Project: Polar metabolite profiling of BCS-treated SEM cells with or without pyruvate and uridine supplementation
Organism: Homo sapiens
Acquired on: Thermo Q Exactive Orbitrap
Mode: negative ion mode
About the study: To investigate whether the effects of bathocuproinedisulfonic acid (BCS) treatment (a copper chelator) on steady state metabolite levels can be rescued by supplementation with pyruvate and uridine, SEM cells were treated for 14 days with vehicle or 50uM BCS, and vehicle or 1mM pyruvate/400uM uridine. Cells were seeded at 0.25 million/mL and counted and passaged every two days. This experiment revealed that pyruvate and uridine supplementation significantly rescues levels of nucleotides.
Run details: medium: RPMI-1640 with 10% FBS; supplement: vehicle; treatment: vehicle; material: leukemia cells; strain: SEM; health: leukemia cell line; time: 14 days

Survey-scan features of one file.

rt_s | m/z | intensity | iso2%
183 | 116.080 | 6.3e4 | -
184 | 443.934 | 7.7e4 | -
185 | 178.985 | 5.3e5 | -
185 | 371.017 | 1.1e5 | -
185 | 151.001 | 9.7e4 | -
185 | 135.971 | 9.5e4 | -
185 | 146.025 | 8.7e4 | -
186 | 368.965 | 2.6e5 | -
186 | 397.947 | 1.4e6 | -
186 | 490.881 | 1.2e6 | 20
186 | 521.991 | 5.6e5 | -
186 | 442.932 | 4.9e5 | -
186 | 407.001 | 3.9e5 | 16
186 | 413.941 | 3.6e5 | -
186 | 522.852 | 1.8e5 | -
186 | 399.943 | 1.8e5 | -
186 | 223.980 | 1.6e5 | -
186 | 244.945 | 1.5e5 | -
186 | 348.978 | 1.5e5 | -
186 | 74.991 | 1.3e5 | -
186 | 444.928 | 9.0e4 | -
186 | 182.988 | 8.6e4 | -
186 | 370.972 | 8.4e4 | -
186 | 239.140 | 6.4e4 | -
186 | 141.092 | 6.4e4 | -
186 | 194.007 | 6.3e4 | -
188 | 105.019 | 2.4e5 | -
188 | 298.003 | 2.1e5 | -
188 | 123.008 | 2.0e5 | -
188 | 149.002 | 1.2e5 | -
188 | 150.998 | 1.1e5 | -
188 | 154.087 | 8.8e4 | -
188 | 230.986 | 8.7e4 | -
188 | 346.980 | 8.1e4 | -
188 | 155.071 | 6.4e4 | -
188 | 99.045 | 6.3e4 | -
189 | 178.984 | 5.4e5 | -
189 | 178.999 | 4.3e5 | -
189 | 80.965 | 3.4e5 | -
189 | 148.988 | 3.1e5 | -
189 | 153.992 | 1.8e5 | -
189 | 131.035 | 1.3e5 | -
189 | 254.013 | 1.1e5 | -
189 | 199.097 | 8.0e4 | -
189 | 221.082 | 7.3e4 | -
189 | 100.985 | 6.2e4 | -
189 | 499.968 | 6.1e4 | -
190 | 227.129 | 6.2e4 | -
191 | 256.046 | 1.8e5 | -
191 | 522.994 | 1.3e5 | -
191 | 112.988 | 9.6e4 | -
191 | 187.061 | 9.4e4 | -
191 | 452.967 | 6.2e4 | -
191 | 298.047 | 6.2e4 | -
192 | 178.985 | 4.5e5 | -
192 | 128.035 | 2.1e5 | -
192 | 257.030 | 1.3e5 | -
192 | 742.954 | 1.2e5 | -
192 | 243.160 | 9.2e4 | -
192 | 292.974 | 8.0e4 | -
192 | 238.977 | 7.7e4 | -
192 | 234.158 | 7.6e4 | -
194 | 148.988 | 2.6e5 | -
194 | 480.891 | 1.9e5 | -
194 | 163.113 | 1.2e5 | -
194 | 179.976 | 9.6e4 | -
194 | 694.893 | 8.9e4 | -
195 | 75.009 | 1.1e6 | -
195 | 179.000 | 4.6e5 | -
195 | 137.997 | 1.4e5 | -
195 | 212.002 | 9.6e4 | -
195 | 154.015 | 9.1e4 | -
195 | 291.160 | 7.3e4 | -
195 | 400.948 | 6.1e4 | -
197 | 287.997 | 4.2e5 | -
197 | 186.114 | 3.7e5 | -
197 | 183.983 | 1.4e5 | -
197 | 244.007 | 1.1e5 | -
197 | 171.013 | 9.3e4 | -
197 | 96.977 | 9.3e4 | -
197 | 200.002 | 9.1e4 | -
197 | 149.003 | 8.8e4 | -
197 | 337.980 | 8.6e4 | -
197 | 108.003 | 7.4e4 | -
197 | 261.980 | 7.1e4 | -
197 | 431.030 | 7.0e4 | -
197 | 410.746 | 6.7e4 | -
197 | 370.929 | 6.6e4 | -
198 | 290.979 | 1.2e6 | -
198 | 458.857 | 9.5e4 | -
198 | 414.959 | 7.7e4 | -
198 | 204.981 | 2.8e5 | -
198 | 149.991 | 1.8e5 | -
198 | 185.112 | 1.7e5 | -
198 | 182.981 | 1.4e5 | -
198 | 404.930 | 1.4e5 | -
198 | 398.994 | 1.3e5 | -
198 | 230.994 | 6.6e4 | -
200 | 322.980 | 6.6e5 | -
200 | 186.004 | 2.9e5 | -
200 | 462.901 | 2.6e5 | -
200 | 71.014 | 2.6e5 | -
200 | 145.051 | 1.9e5 | -
200 | 238.072 | 1.6e5 | -
200 | 130.023 | 1.6e5 | -
200 | 312.172 | 1.0e5 | -
200 | 424.001 | 9.6e4 | -
200 | 241.144 | 7.1e4 | -
200 | 173.009 | 6.6e4 | -
201 | 426.961 | 4.2e5 | -
201 | 166.985 | 3.7e5 | -
201 | 204.976 | 3.0e5 | -
201 | 212.973 | 2.8e5 | -
201 | 147.030 | 2.6e5 | -
201 | 159.066 | 1.8e5 | -
201 | 151.999 | 1.7e5 | -
201 | 321.974 | 1.6e5 | -
201 | 171.066 | 1.5e5 | -
201 | 148.946 | 1.3e5 | -
201 | 118.041 | 9.3e4 | -
201 | 553.940 | 8.2e4 | -
201 | 244.026 | 7.5e4 | -
201 | 411.183 | 6.9e4 | -
203 | 179.056 | 2.3e5 | -
203 | 170.001 | 1.3e5 | -
203 | 307.961 | 9.0e4 | -
203 | 168.997 | 8.2e4 | -
204 | 89.024 | 9.8e5 | -
204 | 117.019 | 6.1e5 | -
204 | 179.989 | 4.6e5 | -
204 | 161.009 | 4.0e5 | -
204 | 165.019 | 3.3e5 | -
204 | 209.002 | 3.2e5 | -
204 | 908.840 | 1.8e5 | -
204 | 171.013 | 1.6e5 | -
204 | 95.980 | 1.6e5 | -
204 | 848.608 | 1.6e5 | -
204 | 400.949 | 1.1e5 | -
206 | 260.923 | 5.9e5 | -
206 | 178.984 | 4.5e5 | -
206 | 552.934 | 4.2e5 | -
206 | 184.952 | 2.7e5 | -
206 | 149.000 | 2.6e5 | -
206 | 135.945 | 1.8e5 | -
206 | 672.909 | 1.5e5 | -
206 | 121.983 | 1.5e5 | -
206 | 135.971 | 1.1e5 | -
206 | 463.904 | 7.7e4 | -
206 | 183.103 | 7.4e4 | -
207 | 366.022 | 6.1e4 | -
207 | 122.007 | 5.3e5 | -
207 | 876.868 | 4.7e5 | -
207 | 886.858 | 4.5e5 | -
207 | 149.993 | 3.0e5 | -
207 | 448.919 | 3.0e5 | -
207 | 414.919 | 2.6e5 | -
207 | 584.909 | 2.1e5 | -
207 | 199.960 | 1.9e5 | -
207 | 186.965 | 1.9e5 | -
207 | 137.978 | 1.3e5 | -
207 | 187.948 | 1.2e5 | -
207 | 150.998 | 1.2e5 | -
207 | 347.026 | 1.0e5 | -
207 | 282.252 | 7.9e4 | -
207 | 246.989 | 7.4e4 | -
208 | 461.907 | 7.9e5 | -
208 | 368.974 | 2.4e5 | -
208 | 170.980 | 1.7e5 | -
208 | 269.049 | 1.2e5 | -
210 | 392.986 | 2.7e5 | -
210 | 150.986 | 1.1e6 | -
210 | 248.973 | 5.9e5 | -
210 | 165.041 | 5.8e5 | -
210 | 191.020 | 5.7e5 | -
210 | 153.988 | 3.6e5 | -
210 | 152.995 | 2.6e5 | -
210 | 172.954 | 2.0e5 | -
210 | 178.929 | 1.8e5 | -
210 | 185.027 | 1.7e5 | -
210 | 153.039 | 1.4e5 | -
211 | 520.962 | 2.8e5 | -
211 | 854.887 | 1.4e6 | -
211 | 426.961 | 6.1e5 | -
211 | 168.966 | 5.3e5 | -
211 | 139.989 | 3.3e5 | -
211 | 414.938 | 2.9e5 | -
211 | 149.042 | 1.5e5 | -
211 | 105.022 | 1.4e5 | -
211 | 288.015 | 1.2e5 | -
211 | 95.014 | 1.2e5 | -
211 | 222.970 | 7.7e4 | -
213 | 151.963 | 1.1e6 | -
213 | 184.969 | 4.0e5 | -
213 | 96.999 | 1.1e5 | -
214 | 426.890 | 6.9e5 | -
214 | 427.879 | 1.6e5 | -
214 | 428.873 | 1.3e5 | -
214 | 430.929 | 1.2e6 | -
214 | 216.933 | 5.5e5 | -
214 | 229.954 | 4.8e5 | -
